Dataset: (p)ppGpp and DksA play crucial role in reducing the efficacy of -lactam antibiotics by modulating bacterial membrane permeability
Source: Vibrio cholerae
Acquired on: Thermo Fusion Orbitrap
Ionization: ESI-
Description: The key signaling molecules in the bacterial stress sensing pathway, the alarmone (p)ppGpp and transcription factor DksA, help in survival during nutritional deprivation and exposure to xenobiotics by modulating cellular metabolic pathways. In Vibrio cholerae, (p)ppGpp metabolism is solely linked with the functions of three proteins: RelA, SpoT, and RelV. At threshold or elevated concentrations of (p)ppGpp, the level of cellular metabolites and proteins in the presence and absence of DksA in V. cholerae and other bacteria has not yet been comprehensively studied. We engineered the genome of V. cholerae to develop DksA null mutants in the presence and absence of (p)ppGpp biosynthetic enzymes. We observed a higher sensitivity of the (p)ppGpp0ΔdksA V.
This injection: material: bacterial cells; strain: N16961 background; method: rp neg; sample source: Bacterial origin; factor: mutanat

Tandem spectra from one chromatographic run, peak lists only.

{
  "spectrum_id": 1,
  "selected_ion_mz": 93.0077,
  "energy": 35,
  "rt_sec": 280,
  "ms2": [[52.084,789],[53.116,808],[57.772,920],[65.992,893],[67.128,1000],[68.816,920],[73.696,941],[74.392,986],[77.157,867],[83.897,922]]
}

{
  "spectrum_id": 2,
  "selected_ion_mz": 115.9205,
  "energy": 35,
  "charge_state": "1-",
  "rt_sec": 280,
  "ms2": [[56.034,517],[88.913,567],[99.925,1000],[115.920,640]]
}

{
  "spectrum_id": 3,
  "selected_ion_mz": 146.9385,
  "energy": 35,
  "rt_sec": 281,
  "ms2": [[61.988,1000]]
}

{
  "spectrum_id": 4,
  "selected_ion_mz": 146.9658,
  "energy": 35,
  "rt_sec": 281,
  "ms2": [[61.988,1000]]
}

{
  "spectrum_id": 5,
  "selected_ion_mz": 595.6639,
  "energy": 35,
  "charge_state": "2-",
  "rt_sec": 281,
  "ms2": [[78.959,406],[111.020,113],[158.925,239],[272.957,130],[384.984,130],[402.995,271],[442.194,123],[595.663,1000],[603.262,131],[788.333,88]]
}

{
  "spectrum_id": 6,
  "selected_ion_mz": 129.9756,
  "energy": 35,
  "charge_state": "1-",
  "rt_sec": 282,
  "ms2": [[61.988,1000]]
}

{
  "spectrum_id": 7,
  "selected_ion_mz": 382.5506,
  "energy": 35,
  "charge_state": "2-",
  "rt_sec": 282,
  "ms2": [[78.959,1000],[96.969,84],[134.047,439],[158.925,186],[211.001,87],[315.023,106],[339.079,131],[419.045,74],[686.144,153],[687.145,71]]
}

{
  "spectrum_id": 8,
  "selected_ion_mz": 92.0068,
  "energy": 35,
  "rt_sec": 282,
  "ms2": [[54.733,1000],[59.797,920],[69.326,833],[70.097,869],[73.678,798],[82.746,873],[83.321,858]]
}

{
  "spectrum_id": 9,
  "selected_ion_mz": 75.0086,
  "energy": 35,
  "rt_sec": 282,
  "ms2": [[58.374,164],[62.985,177],[65.509,164],[65.904,162],[73.078,192],[73.398,154],[75.008,1000]]
}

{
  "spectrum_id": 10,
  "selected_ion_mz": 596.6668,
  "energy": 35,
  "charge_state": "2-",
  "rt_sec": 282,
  "ms2": [[78.959,1000],[111.020,266],[158.925,536],[272.957,337],[323.028,168],[384.984,194],[402.995,655],[596.666,928],[604.266,168],[789.335,209]]
}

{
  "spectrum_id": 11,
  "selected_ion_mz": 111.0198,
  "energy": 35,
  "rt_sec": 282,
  "ms2": [[51.055,910],[56.871,809],[68.571,1000],[75.868,882],[78.720,813],[84.386,877],[86.682,880],[103.451,881]]
}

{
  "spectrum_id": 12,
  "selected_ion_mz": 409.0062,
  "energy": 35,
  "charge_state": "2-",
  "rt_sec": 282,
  "ms2": [[78.959,1000],[99.272,67],[120.972,67],[135.384,67],[315.727,67],[360.537,69],[370.310,70],[617.211,73],[739.056,79],[817.879,86]]
}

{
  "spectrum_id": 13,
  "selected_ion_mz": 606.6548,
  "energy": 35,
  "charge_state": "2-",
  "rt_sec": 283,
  "ms2": [[78.959,595],[149.989,213],[150.003,156],[158.925,252],[173.544,253],[402.996,380],[451.162,169],[479.133,181],[606.655,1000],[625.242,182]]
}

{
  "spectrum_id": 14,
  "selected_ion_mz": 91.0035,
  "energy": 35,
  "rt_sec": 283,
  "ms2": [[51.012,759],[63.181,871],[64.194,1000],[68.983,759],[83.983,804]]
}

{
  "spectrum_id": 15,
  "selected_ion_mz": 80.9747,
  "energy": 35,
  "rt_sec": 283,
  "ms2": [[50.641,890],[63.027,1000]]
}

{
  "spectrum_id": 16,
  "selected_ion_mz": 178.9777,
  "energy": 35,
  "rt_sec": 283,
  "ms2": [[77.906,179],[90.998,1000],[134.987,921],[159.014,193]]
}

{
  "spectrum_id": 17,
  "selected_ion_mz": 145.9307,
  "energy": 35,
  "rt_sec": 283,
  "ms2": [[52.911,306],[61.988,1000],[69.057,381],[88.880,350],[106.026,318],[124.136,317]]
}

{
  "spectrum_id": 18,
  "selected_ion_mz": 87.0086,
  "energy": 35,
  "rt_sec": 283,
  "ms2": [[56.546,941],[75.025,918],[83.877,1000]]
}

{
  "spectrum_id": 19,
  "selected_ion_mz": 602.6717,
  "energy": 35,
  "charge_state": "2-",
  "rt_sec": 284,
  "ms2": [[78.959,283],[111.020,180],[140.107,162],[158.925,302],[165.287,164],[173.544,549],[474.743,186],[602.671,1000],[617.275,164],[928.297,229]]
}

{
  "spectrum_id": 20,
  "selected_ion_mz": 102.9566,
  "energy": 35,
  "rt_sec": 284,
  "ms2": [[51.079,870],[51.150,932],[54.888,939],[66.813,908],[77.829,999],[85.818,964],[88.991,1000]]
}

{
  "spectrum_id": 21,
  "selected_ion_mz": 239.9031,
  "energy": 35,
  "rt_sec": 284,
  "ms2": [[55.255,861],[55.356,938],[90.437,909],[99.389,934],[121.604,923],[136.647,901],[137.610,1000],[158.555,852],[160.478,853],[180.322,920]]
}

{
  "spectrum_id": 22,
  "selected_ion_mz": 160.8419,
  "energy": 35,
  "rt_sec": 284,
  "ms2": [[64.942,479],[77.892,509],[85.075,544],[104.986,816],[149.976,647],[149.989,778],[150.002,722],[150.015,492],[154.879,498],[160.842,1000]]
}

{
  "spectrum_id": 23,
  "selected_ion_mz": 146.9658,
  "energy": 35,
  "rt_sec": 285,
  "ms2": [[61.988,1000]]
}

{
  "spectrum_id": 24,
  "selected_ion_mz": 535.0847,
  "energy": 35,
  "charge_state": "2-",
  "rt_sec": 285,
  "ms2": [[78.959,1000],[128.035,167],[134.047,106],[143.046,132],[158.925,139],[272.956,93],[371.051,86],[408.011,323],[426.022,95],[535.084,411]]
}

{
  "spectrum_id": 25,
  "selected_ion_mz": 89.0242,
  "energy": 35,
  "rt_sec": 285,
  "ms2": [[55.438,136],[60.162,164],[73.347,146],[89.024,1000]]
}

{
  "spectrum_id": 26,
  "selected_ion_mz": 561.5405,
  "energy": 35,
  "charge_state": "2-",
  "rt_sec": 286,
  "ms2": [[78.959,1000],[128.035,68],[226.084,106],[260.071,77],[391.987,75],[423.507,73],[518.024,136],[561.540,243],[739.052,71],[819.020,97]]
}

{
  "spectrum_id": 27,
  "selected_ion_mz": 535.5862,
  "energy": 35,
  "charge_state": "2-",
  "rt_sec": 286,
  "ms2": [[78.959,1000],[128.035,179],[134.047,102],[143.046,168],[158.925,139],[272.089,83],[272.957,77],[408.011,231],[426.022,80],[535.585,165]]
}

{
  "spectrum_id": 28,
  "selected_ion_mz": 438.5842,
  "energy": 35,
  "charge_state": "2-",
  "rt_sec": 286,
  "ms2": [[78.959,1000],[96.969,174],[110.281,149],[111.019,165],[128.035,627],[158.925,705],[173.543,288],[323.028,402],[402.995,547],[438.584,459]]
}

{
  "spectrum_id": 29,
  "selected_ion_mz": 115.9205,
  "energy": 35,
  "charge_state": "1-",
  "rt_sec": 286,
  "ms2": [[63.012,463],[69.092,537],[99.925,1000],[115.920,771]]
}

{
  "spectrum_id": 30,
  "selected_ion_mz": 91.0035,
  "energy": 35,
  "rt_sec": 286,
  "ms2": [[57.637,1000],[64.740,870],[69.828,812],[73.847,956],[80.826,921]]
}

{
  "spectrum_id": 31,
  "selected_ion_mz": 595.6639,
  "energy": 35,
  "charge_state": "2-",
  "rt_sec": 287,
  "ms2": [[78.959,382],[158.925,247],[272.957,113],[323.027,89],[384.984,144],[402.994,278],[442.195,94],[595.663,1000],[603.262,122],[788.333,96]]
}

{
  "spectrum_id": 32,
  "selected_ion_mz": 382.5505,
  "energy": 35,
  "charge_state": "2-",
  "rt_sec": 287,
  "ms2": [[78.959,1000],[96.969,82],[134.047,524],[158.925,130],[174.980,68],[211.001,89],[315.023,91],[339.078,175],[357.088,68],[686.139,113]]
}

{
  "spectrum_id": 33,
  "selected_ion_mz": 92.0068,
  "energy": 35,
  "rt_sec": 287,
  "ms2": [[53.557,864],[55.237,851],[57.589,959],[61.906,884],[75.710,903],[75.723,1000],[88.551,899],[90.369,780]]
}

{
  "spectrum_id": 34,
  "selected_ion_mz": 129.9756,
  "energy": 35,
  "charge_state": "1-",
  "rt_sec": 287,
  "ms2": [[61.988,1000]]
}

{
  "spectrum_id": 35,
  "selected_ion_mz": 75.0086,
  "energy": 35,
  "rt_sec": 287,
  "ms2": [[52.023,194],[59.969,164],[60.270,191],[65.937,161],[66.243,197],[71.572,166],[75.008,1000]]
}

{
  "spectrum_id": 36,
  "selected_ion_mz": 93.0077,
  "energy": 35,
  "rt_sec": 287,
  "ms2": [[54.414,984],[58.841,970],[63.789,964],[63.875,871],[70.962,906],[72.372,870],[78.064,889],[78.236,885],[90.246,1000]]
}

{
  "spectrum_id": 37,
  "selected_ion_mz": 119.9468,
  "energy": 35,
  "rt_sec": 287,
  "ms2": [[51.139,95],[51.518,103],[61.988,1000],[63.126,93],[63.529,97],[89.796,105],[91.589,99],[98.827,104],[104.817,105],[106.873,104]]
}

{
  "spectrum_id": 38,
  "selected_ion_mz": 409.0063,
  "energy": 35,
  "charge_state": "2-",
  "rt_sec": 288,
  "ms2": [[64.773,110],[78.959,1000],[87.271,89],[99.588,134],[105.926,100],[120.277,84],[147.705,85],[221.837,89],[323.795,91],[354.647,88]]
}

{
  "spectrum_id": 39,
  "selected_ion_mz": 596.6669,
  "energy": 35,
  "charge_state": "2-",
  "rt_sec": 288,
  "ms2": [[78.959,969],[96.969,165],[111.019,215],[158.925,578],[272.957,286],[384.984,184],[402.994,530],[596.666,1000],[604.268,180],[789.333,171]]
}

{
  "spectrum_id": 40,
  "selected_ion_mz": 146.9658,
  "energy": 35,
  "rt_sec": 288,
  "ms2": [[61.988,1000]]
}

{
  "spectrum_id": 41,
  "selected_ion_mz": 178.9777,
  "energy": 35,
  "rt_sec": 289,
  "ms2": [[71.966,230],[90.998,1000],[117.064,179],[134.988,987]]
}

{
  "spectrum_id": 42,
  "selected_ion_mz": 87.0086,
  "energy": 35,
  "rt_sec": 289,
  "ms2": [[53.309,603],[54.557,591],[68.467,537],[68.469,540],[69.457,604],[74.515,593],[87.008,1000]]
}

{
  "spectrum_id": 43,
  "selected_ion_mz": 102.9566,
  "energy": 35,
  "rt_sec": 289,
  "ms2": [[55.601,809],[55.686,1000],[65.629,865],[73.204,870]]
}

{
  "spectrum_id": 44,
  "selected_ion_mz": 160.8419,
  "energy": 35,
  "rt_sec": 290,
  "ms2": [[52.950,377],[69.025,511],[83.112,427],[92.928,452],[104.986,748],[149.816,420],[160.841,1000]]
}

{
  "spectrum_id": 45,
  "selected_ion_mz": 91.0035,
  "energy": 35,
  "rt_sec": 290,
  "ms2": [[51.698,818],[52.581,804],[59.423,1000],[60.238,978],[68.057,860],[75.033,804],[83.720,831]]
}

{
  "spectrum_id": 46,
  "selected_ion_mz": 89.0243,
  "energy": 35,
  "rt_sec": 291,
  "ms2": [[61.278,149],[70.657,149],[75.999,148],[76.039,145],[89.024,1000]]
}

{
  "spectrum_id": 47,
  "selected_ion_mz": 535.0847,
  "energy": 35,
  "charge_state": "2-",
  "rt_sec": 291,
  "ms2": [[78.959,1000],[128.035,131],[134.047,107],[143.046,117],[158.925,112],[173.556,85],[272.957,109],[408.011,278],[535.084,470],[991.214,88]]
}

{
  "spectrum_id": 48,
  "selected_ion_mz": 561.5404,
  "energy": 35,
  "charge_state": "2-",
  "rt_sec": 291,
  "ms2": [[78.959,1000],[173.555,266],[226.084,152],[260.071,132],[319.288,137],[480.808,130],[518.025,126],[561.539,328],[607.068,135],[617.215,135]]
}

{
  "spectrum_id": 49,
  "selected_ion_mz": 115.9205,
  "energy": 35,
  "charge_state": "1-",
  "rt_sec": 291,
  "ms2": [[52.345,386],[72.421,429],[75.147,362],[84.449,385],[92.832,372],[95.806,352],[99.925,1000],[115.920,500]]
}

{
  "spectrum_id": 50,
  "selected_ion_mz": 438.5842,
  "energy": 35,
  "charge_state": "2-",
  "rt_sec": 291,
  "ms2": [[78.959,1000],[128.035,605],[158.925,694],[173.556,410],[272.956,295],[289.104,271],[323.028,309],[384.983,288],[402.995,577],[438.583,366]]
}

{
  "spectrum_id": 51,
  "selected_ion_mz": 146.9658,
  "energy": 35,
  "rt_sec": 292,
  "ms2": [[61.988,1000]]
}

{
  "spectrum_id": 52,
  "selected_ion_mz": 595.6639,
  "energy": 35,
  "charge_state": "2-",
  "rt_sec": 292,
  "ms2": [[78.959,411],[111.020,98],[158.925,197],[272.957,131],[384.984,135],[402.995,254],[586.659,72],[595.664,1000],[603.263,103],[788.335,81]]
}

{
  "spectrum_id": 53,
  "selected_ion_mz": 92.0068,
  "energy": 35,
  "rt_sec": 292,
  "ms2": [[56.147,697],[57.423,643],[67.180,749],[68.684,736],[68.776,1000],[74.309,689]]
}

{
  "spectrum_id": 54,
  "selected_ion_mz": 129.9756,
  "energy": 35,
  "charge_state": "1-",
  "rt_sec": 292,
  "ms2": [[61.988,1000]]
}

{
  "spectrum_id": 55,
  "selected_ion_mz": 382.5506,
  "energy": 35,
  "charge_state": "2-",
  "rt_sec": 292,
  "ms2": [[78.959,1000],[96.969,76],[134.047,463],[158.925,132],[173.554,85],[211.001,79],[315.023,114],[339.078,146],[419.044,68],[686.142,108]]
}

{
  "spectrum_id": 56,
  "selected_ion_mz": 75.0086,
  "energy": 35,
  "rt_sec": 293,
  "ms2": [[72.284,150],[75.009,1000]]
}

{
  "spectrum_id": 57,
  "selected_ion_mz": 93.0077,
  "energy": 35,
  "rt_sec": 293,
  "ms2": [[55.523,985],[56.686,829],[64.141,943],[74.156,970],[76.777,1000]]
}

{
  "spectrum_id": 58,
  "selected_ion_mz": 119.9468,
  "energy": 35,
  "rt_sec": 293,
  "ms2": [[52.641,79],[61.988,1000],[63.982,96],[74.588,113],[83.975,81],[86.813,90],[93.738,85],[104.280,99],[104.543,95],[110.159,90]]
}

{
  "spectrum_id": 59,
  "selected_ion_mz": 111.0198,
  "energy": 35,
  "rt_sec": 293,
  "ms2": [[58.910,879],[67.036,763],[78.965,799],[111.019,1000]]
}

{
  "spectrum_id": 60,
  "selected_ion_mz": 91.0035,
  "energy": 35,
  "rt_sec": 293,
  "ms2": [[57.005,845],[66.710,920],[66.827,657],[69.619,1000],[79.779,707],[88.159,727],[88.615,765]]
}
